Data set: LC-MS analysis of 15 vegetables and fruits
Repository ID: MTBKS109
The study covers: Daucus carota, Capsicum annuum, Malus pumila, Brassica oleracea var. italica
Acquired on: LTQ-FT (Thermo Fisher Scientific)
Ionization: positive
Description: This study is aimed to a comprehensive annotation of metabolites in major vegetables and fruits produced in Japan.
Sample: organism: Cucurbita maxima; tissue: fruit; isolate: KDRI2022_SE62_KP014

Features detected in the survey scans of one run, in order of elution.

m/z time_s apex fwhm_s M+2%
492.553 6207 6.4e3 63 -
476.287 6207 6.0e3 14 -
521.585 6207 4.3e3 34 -
470.294 6209 6.1e3 76 -
390.251 6209 5.7e3 23 -
612.295 6209 5.4e3 11 -
610.557 6212 1.0e4 25 -
494.297 6212 1.0e4 63 -
436.256 6212 7.4e3 20 -
426.231 6212 5.2e3 20 -
937.866 6215 1.1e4 36 -
676.600 6215 8.1e3 38 -
536.305 6215 6.3e3 22 -
549.615 6215 5.5e3 23 -
1014.310 6217 1.0e4 57 -
486.291 6217 9.1e3 85 -
450.269 6217 8.6e3 95 -
394.244 6217 8.2e3 159 -
528.306 6217 7.6e3 63 -
438.269 6217 6.7e3 25 -
1089.343 6217 6.2e3 46 -
694.498 6220 2.0e4 139 -
609.271 6220 1.8e4 15 -
565.408 6220 1.7e4 13 -
598.342 6220 8.0e3 72 -
648.457 6220 7.1e3 29 -
1251.160 6220 6.9e3 17 -
366.212 6220 6.6e3 62 -
580.332 6220 6.3e3 37 -
392.228 6220 6.1e3 120 -
350.217 6220 5.7e3 44 -
584.412 6223 1.4e4 15 -
538.322 6223 1.1e4 122 -
841.114 6223 8.9e3 28 -
478.300 6223 8.8e3 31 -
1072.309 6223 7.1e3 35 -
462.270 6223 6.1e3 58 -
630.495 6223 5.7e3 14 -
428.334 6223 5.5e3 45 -
508.314 6227 1.0e4 15 -
642.638 6227 7.9e3 36 -
632.351 6227 6.8e3 19 -
628.512 6227 5.7e3 18 -
412.255 6230 1.1e4 152 -
502.285 6230 8.3e3 54 -
1074.320 6230 8.2e3 54 -
484.401 6230 7.3e3 58 -
628.355 6230 5.5e3 29 -
1086.324 6232 1.2e4 62 -
426.271 6232 9.0e3 61 -
670.707 6232 9.0e3 33 -
410.239 6232 8.5e3 77 -
1000.285 6232 8.4e3 30 -
352.321 6232 7.5e3 19 -
663.457 6232 6.3e3 68 -
669.613 6232 3.9e3 18 -
607.255 6234 2.9e4 13 -
468.281 6234 1.4e4 150 -
508.307 6234 1.1e4 32 -
506.309 6234 1.0e4 35 -
408.224 6234 7.5e3 49 -
267.268 6234 6.5e3 20 -
448.288 6234 6.1e3 53 -
426.234 6234 5.9e3 15 -
602.341 6234 5.9e3 49 -
435.291 6237 1.7e4 18 -
356.315 6237 1.4e4 39 -
998.280 6237 1.0e4 16 -
1073.323 6237 9.8e3 42 -
611.606 6237 7.7e3 36 -
492.287 6237 6.5e3 28 -
674.062 6237 6.3e3 15 -
500.303 6237 5.9e3 47 -
658.531 6237 5.7e3 32 -
656.376 6237 5.1e3 13 -
578.368 6237 4.8e3 28 -
602.425 6240 5.1e4 38 -
583.416 6240 3.8e4 16 -
526.320 6240 1.1e4 164 -
1087.323 6240 1.1e4 25 -
510.291 6240 8.2e3 25 -
750.983 6240 7.0e3 45 -
645.584 6240 6.9e3 42 -
310.311 6242 1.2e4 41 -
540.311 6242 1.1e4 52 -
642.621 6242 8.3e3 20 -
390.248 6242 6.0e3 65 -
612.478 6242 5.2e3 32 -
1086.344 6245 7.2e3 27 -
708.513 6245 6.0e3 81 -
378.246 6245 4.8e3 32 -
967.418 6248 1.1e4 69 -
522.319 6248 8.0e3 57 -
504.324 6248 5.9e3 28 -
350.217 6248 5.5e3 34 -
594.351 6248 4.9e3 32 -
541.294 6248 4.8e3 26 -
609.271 6252 2.6e4 14 -
452.286 6252 1.1e4 61 -
1012.306 6252 8.1e3 32 -
